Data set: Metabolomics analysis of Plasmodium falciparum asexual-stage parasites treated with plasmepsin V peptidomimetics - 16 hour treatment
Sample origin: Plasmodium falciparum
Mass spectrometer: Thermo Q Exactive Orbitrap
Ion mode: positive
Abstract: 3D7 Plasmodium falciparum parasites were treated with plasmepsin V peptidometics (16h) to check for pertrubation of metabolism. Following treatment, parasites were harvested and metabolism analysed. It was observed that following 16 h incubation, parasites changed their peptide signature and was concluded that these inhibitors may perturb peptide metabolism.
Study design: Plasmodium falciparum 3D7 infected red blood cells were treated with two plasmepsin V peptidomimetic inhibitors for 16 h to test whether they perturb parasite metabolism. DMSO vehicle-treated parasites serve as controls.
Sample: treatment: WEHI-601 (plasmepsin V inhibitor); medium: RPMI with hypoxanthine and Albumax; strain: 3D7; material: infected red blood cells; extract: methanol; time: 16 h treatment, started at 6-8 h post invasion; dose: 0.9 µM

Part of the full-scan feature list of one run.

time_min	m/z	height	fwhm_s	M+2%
4.64	833.649	2.2e5	23	-
4.64	90.633	1.9e5	42	-
4.64	193.143	1.9e5	6	-
4.64	90.520	1.9e5	7	-
4.64	215.126	9.3e4	5	-
4.64	85.064	6.6e4	4	-
4.64	155.106	6.4e4	7	-
4.64	668.594	6.3e4	7	-
4.64	86.727	6.2e4	11	-
4.66	184.097	2.8e5	6	-
4.66	171.101	2.5e5	6	-
4.66	195.065	2.3e5	5	-
4.66	113.334	2.1e5	4	-
4.66	196.097	2.0e5	19	-
4.66	239.138	1.7e5	7	-
4.66	214.107	1.6e5	6	-
4.66	185.117	1.0e5	6	-
4.66	226.071	9.5e4	7	-
4.66	264.107	8.8e4	3	-
4.66	183.101	8.6e4	6	-
4.66	186.076	5.8e4	7	-
4.66	210.076	5.8e4	10	-
4.66	190.107	5.7e4	6	-
4.66	100.111	5.6e4	12	-
4.67	615.179	3.0e5	6	-
4.67	227.677	2.5e5	5	-
4.67	152.070	2.2e5	5	-
4.67	530.282	2.1e5	4	-
4.67	169.086	2.1e5	4	-
4.67	204.087	1.9e5	6	-
4.67	177.127	1.7e5	12	-
4.67	180.065	1.6e5	6	-
4.67	170.117	1.5e5	3	-
4.67	379.149	1.5e5	4	-
4.67	157.085	1.3e5	4	-
4.67	135.101	7.7e4	7	-
4.67	141.091	7.4e4	6	-
4.69	259.165	2.5e5	7	-
4.69	383.296	1.5e5	4	-
4.69	100.112	1.3e5	7	-
